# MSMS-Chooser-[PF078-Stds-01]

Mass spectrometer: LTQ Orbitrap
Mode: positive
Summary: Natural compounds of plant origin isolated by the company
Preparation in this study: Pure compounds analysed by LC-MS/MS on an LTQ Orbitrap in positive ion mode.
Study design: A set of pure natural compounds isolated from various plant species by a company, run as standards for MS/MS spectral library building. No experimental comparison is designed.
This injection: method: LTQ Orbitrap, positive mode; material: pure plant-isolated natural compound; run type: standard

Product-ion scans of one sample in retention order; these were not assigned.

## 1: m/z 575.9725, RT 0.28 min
- main peaks (over 15%): 167.9738 / 215.9974 / 243.9922 / 307.9540 / 371.9160
- other peaks (up to 15%): 55.9350 / 72.9376 / 117.0569 / 143.0599 / 175.9786 / 185.9842 / 188.9864 / 229.0048 / 234.0077 / 242.9843 / 244.9988 / 262.0024

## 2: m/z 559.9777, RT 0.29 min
- main peaks (over 15%): 167.9738 / 215.9976 / 243.9924 / 307.9540 / 371.9158
- other peaks (up to 15%): 55.9350 / 72.9375 / 117.0570 / 143.0601 / 175.9789 / 185.9841 / 188.9866 / 214.0013 / 229.9754 / 234.0084 / 242.9843 / 246.0065 / 262.0029 / 275.9807

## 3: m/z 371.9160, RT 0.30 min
- main peaks (over 15%): 55.9350 / 61.0113 / 167.9738 / 185.9844 / 215.9974 / 243.9925 / 245.9873 / 247.9863 / 262.0035 / 293.9363 / 307.9547 / 311.9473
- other peaks (up to 15%): 63.0069 / 72.9375 / 117.0567 / 153.9797 / 169.9738 / 175.9788 / 188.9865 / 202.9868 / 213.9819 / 215.9641 / 229.9772 / 230.9655 / 231.9591 / 233.9529 / 233.9747 / 234.0085 / 242.9847 / 249.9464 / 249.9691 / 251.9449 / 251.9664 / 281.9388 / 291.9379 / 293.9758

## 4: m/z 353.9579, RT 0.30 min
- main peaks (over 15%): 152.0015 / 167.9738 / 170.0121 / 215.9631 / 229.9926 / 230.0154 / 233.9737 / 275.9676 / 293.9765
- other peaks (up to 15%): 56.9652 / 134.9785 / 150.9507 / 181.9719 / 185.9844 / 197.9522 / 199.9820 / 201.9846 / 213.9831 / 248.0264 / 251.9847 / 275.9431

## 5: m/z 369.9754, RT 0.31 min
- main peaks (over 15%): 61.0112 / 167.9738 / 185.9843 / 230.9651 / 231.9585 / 245.9876 / 249.9456 / 249.9692 / 291.9372 / 309.9468
- other peaks (up to 15%): 148.9713 / 152.0015 / 152.9529 / 165.9787 / 170.9628 / 182.9429 / 184.9761 / 200.9536 / 202.9870 / 212.9335 / 213.9479 / 214.0021 / 215.9761 / 218.9639 / 229.9924 / 230.9431 / 231.9355 / 248.9381 / 248.9777 / 267.9792 / 279.9366 / 291.9625 / 294.9263

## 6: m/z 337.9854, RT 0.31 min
- main peaks (over 15%): 56.9655 / 181.9579 / 196.9565 / 199.9684 / 214.0373 / 217.9790 / 259.9706 / 277.9782
- other peaks (up to 15%): 55.9352 / 65.0363 / 67.0148 / 92.0113 / 134.9557 / 134.9786 / 140.8809 / 152.9507 / 152.9888 / 160.0051 / 162.0017 / 162.8400 / 172.1728 / 178.9455 / 180.9417 / 197.9729 / 198.9519 / 232.0483 / 258.9556 / 259.9292 / 261.7800

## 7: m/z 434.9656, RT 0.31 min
- main peaks (over 15%): 167.9738 / 215.9634 / 233.9737 / 249.9462 / 251.9845 / 292.9626 / 311.0047 / 356.9529 / 374.9631
- other peaks (up to 15%): 57.0148 / 118.1053 / 151.0165 / 152.0015 / 170.0117 / 185.9842 / 197.9533 / 230.0137 / 231.9354 / 232.2272 / 233.9968 / 247.0143 / 275.9681 / 289.9620 / 292.3647 / 292.9909 / 390.3400 / 396.9543

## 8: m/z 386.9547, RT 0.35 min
- main peaks (over 15%): 134.9785 / 150.9710 / 168.9817 / 248.9383 / 266.9488 / 278.9300 / 308.9412 / 308.9988
- other peaks (up to 15%): 56.9654 / 98.9755 / 124.9906 / 136.9740 / 143.0016 / 152.9885 / 154.9845 / 161.0115 / 174.8993 / 176.9884 / 186.9915 / 192.9108 / 194.9995 / 202.9871 / 203.0042 / 214.9879 / 221.0150 / 228.9643 / 230.9277 / 231.9362 / 248.9005 / 248.9667 / 249.9469 / 260.9213 / 265.0042 / 266.9113 / 308.9043 / 327.0072

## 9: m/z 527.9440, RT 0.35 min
- main peaks (over 15%): 246.0076 / 309.9708 / 389.9266 / 449.9303
- other peaks (up to 15%): 108.0828 / 117.0568 / 184.2345 / 231.9931 / 264.0188 / 354.1624 / 371.9148 / 407.9346

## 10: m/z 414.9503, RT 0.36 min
- main peaks (over 15%): 150.9714 / 168.9814 / 248.9383 / 266.9482 / 276.9327 / 336.9360
- other peaks (up to 15%): 55.9348 / 62.0188 / 66.0226 / 66.8901 / 73.0327 / 93.0462 / 177.0861 / 184.9767 / 186.9920 / 202.9867 / 249.9457 / 274.9381 / 277.9219 / 285.9544 / 294.9436 / 341.1308 / 368.8796

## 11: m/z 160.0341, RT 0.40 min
- main peaks (over 15%): 79.0215 / 80.0208 / 80.0249 / 81.0173 / 82.0206
- other peaks (up to 15%): 63.9983 / 65.9940

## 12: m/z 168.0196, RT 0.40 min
- main peaks (over 15%): 61.0112 / 62.9905 / 78.0137 / 79.0215 / 108.0163 / 114.9859 / 134.9558 / 138.0178 / 144.9875 / 150.9507 / 152.9664
- other peaks (up to 15%): 62.0190 / 64.9863 / 72.9373 / 80.0096 / 81.0173 / 89.9399 / 90.9479 / 99.0112 / 115.9838 / 123.9912 / 124.9889 / 129.0125 / 131.0067 / 134.9197 / 135.9572 / 136.9519 / 145.9857 / 151.9520 / 152.9304 / 152.9478

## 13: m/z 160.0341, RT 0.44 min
- main peaks (over 15%): 79.0216 / 80.0208 / 80.0249 / 81.0173 / 82.0206
- other peaks (up to 15%): 63.9982 / 65.9941

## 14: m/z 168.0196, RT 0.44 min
- main peaks (over 15%): 61.0112 / 62.9905 / 78.0137 / 79.0215 / 108.0163 / 114.9858 / 123.9912 / 134.9558 / 138.0179 / 144.9876 / 150.9508 / 152.9663
- other peaks (up to 15%): 62.0190 / 63.9982 / 64.9863 / 71.9297 / 72.9375 / 80.0095 / 81.0173 / 89.9400 / 90.9478 / 99.0113 / 115.9839 / 124.9891 / 129.0126 / 131.0067 / 134.9194 / 136.9519 / 145.9855 / 151.9517

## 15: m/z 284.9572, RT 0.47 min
- main peaks (over 15%): 191.9535 / 284.9565
- other peaks (up to 15%): 61.0905 / 64.0454 / 148.9714

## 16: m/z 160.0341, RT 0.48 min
- main peaks (over 15%): 79.0216 / 80.0208 / 80.0249 / 81.0173 / 82.0206
- other peaks (up to 15%): 63.9983 / 65.9941

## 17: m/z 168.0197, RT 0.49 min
- main peaks (over 15%): 61.0112 / 62.9905 / 78.0137 / 79.0215 / 108.0163 / 114.9858 / 134.9558 / 138.0178 / 144.9875 / 150.9507 / 152.9664
- other peaks (up to 15%): 62.0190 / 64.9862 / 71.9296 / 72.9374 / 80.0095 / 81.0173 / 89.9400 / 90.9477 / 99.0110 / 115.9835 / 123.9912 / 129.0123 / 131.0068 / 134.9195 / 136.9519 / 145.9855 / 152.9300 / 152.9479

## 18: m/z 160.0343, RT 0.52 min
- main peaks (over 15%): 79.0216 / 80.0209 / 80.0250 / 81.0174 / 82.0207
- other peaks (up to 15%): 63.9983 / 65.9940

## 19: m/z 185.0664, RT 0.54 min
- main peaks (over 15%): 65.0062 / 78.0139 / 79.0216 / 107.0525 / 124.9913
- other peaks (up to 15%): 61.0113 / 62.0191 / 62.9905 / 81.0176 / 114.9859 / 115.9844 / 123.9916 / 134.9199 / 144.9877 / 145.9862 / 150.9513 / 152.9514 / 153.9591 / 154.9931 / 168.9620 / 170.9607 / 182.9436

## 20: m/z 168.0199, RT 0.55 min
- main peaks (over 15%): 61.0113 / 62.9905 / 78.0138 / 79.0216 / 108.0165 / 114.9860 / 123.9913 / 134.9560 / 138.0180 / 144.9877 / 150.9510 / 152.9666
- other peaks (up to 15%): 62.0191 / 64.9863 / 71.9299 / 72.9376 / 80.0097 / 81.0174 / 89.9402 / 90.9479 / 99.0113 / 115.9841 / 124.9890 / 129.0127 / 131.0070 / 134.9197 / 136.9524 / 145.9856 / 151.9525 / 152.9305

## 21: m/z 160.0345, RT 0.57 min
- main peaks (over 15%): 79.0216 / 80.0208 / 80.0250 / 81.0173 / 82.0206
- other peaks (up to 15%): 63.9983 / 65.9940

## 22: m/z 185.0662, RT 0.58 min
- main peaks (over 15%): 65.0062 / 107.0525
- other peaks (up to 15%): 62.9905 / 78.0138 / 79.0216 / 124.9910 / 145.9875 / 153.9591 / 154.9931

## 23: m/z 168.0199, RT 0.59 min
- main peaks (over 15%): 61.0113 / 62.9905 / 78.0138 / 79.0216 / 108.0165 / 114.9860 / 134.9560 / 138.0181 / 144.9877 / 150.9510 / 152.9666
- other peaks (up to 15%): 62.0191 / 63.9983 / 64.9863 / 71.9299 / 72.9378 / 80.0097 / 81.0174 / 89.9400 / 90.9478 / 99.0112 / 115.9835 / 123.9913 / 129.0125 / 131.0068 / 134.9199 / 135.9585 / 136.9520 / 145.9855

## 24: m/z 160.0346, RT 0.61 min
- main peaks (over 15%): 79.0217 / 80.0210 / 80.0251 / 81.0175 / 82.0208
- other peaks (up to 15%): 63.9983 / 65.9942

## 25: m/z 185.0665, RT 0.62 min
- main peaks (over 15%): 65.0062 / 79.0217 / 107.0526
- other peaks (up to 15%): 62.0192 / 62.9906 / 78.0138 / 114.9863 / 115.9850 / 123.9915 / 124.9914 / 125.0250 / 145.9871 / 150.9505 / 152.9515 / 153.9593 / 154.9932 / 168.9617

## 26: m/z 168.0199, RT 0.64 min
- main peaks (over 15%): 61.0113 / 62.9906 / 78.0139 / 79.0216 / 108.0165 / 114.9860 / 123.9914 / 134.9560 / 138.0181 / 144.9877 / 150.9510 / 152.9666
- other peaks (up to 15%): 62.0191 / 63.9983 / 64.9864 / 72.9377 / 80.0097 / 89.9400 / 90.9479 / 99.0113 / 105.9812 / 115.9839 / 129.0126 / 131.0072 / 134.9196 / 135.9566 / 136.9519 / 145.9858 / 152.9310

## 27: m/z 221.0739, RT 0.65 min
- main peaks (over 15%): 96.0444 / 98.0060 / 150.0369 / 161.0020 / 205.9819 / 221.0739
- other peaks (up to 15%): 55.0185 / 61.0112 / 68.9975 / 79.0217 / 82.0290 / 90.9767 / 111.0135 / 126.0005 / 127.0082 / 144.0108 / 145.9785 / 159.0064 / 203.0275

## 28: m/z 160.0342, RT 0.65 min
- main peaks (over 15%): 79.0216 / 80.0208 / 80.0249 / 81.0173 / 82.0206
- other peaks (up to 15%): 63.9983 / 65.9941

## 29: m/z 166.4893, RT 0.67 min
- main peaks (over 15%): 61.0113 / 62.0191 / 62.9906 / 78.0139 / 79.0217 / 114.9862 / 132.9608 / 134.9563 / 143.9903 / 148.9561 / 150.9512
- other peaks (up to 15%): 72.9381 / 84.9605 / 106.0205 / 113.9884 / 115.9839 / 120.0807 / 122.9936 / 123.9914 / 124.9900 / 134.9193 / 144.9873 / 145.9878 / 150.9713 / 152.9664

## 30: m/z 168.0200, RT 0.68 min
- main peaks (over 15%): 61.0113 / 62.9906 / 78.0139 / 79.0217 / 108.0165 / 123.9913 / 134.9560 / 138.0182 / 144.9879 / 150.9511 / 152.9666
- other peaks (up to 15%): 62.0192 / 64.9863 / 71.9299 / 72.9377 / 80.0097 / 81.0174 / 89.9405 / 90.9480 / 99.0111 / 114.9861 / 115.9839 / 124.9891 / 129.0127 / 131.0067 / 134.9198 / 135.9576 / 136.9518 / 145.9857 / 151.9523 / 152.9304
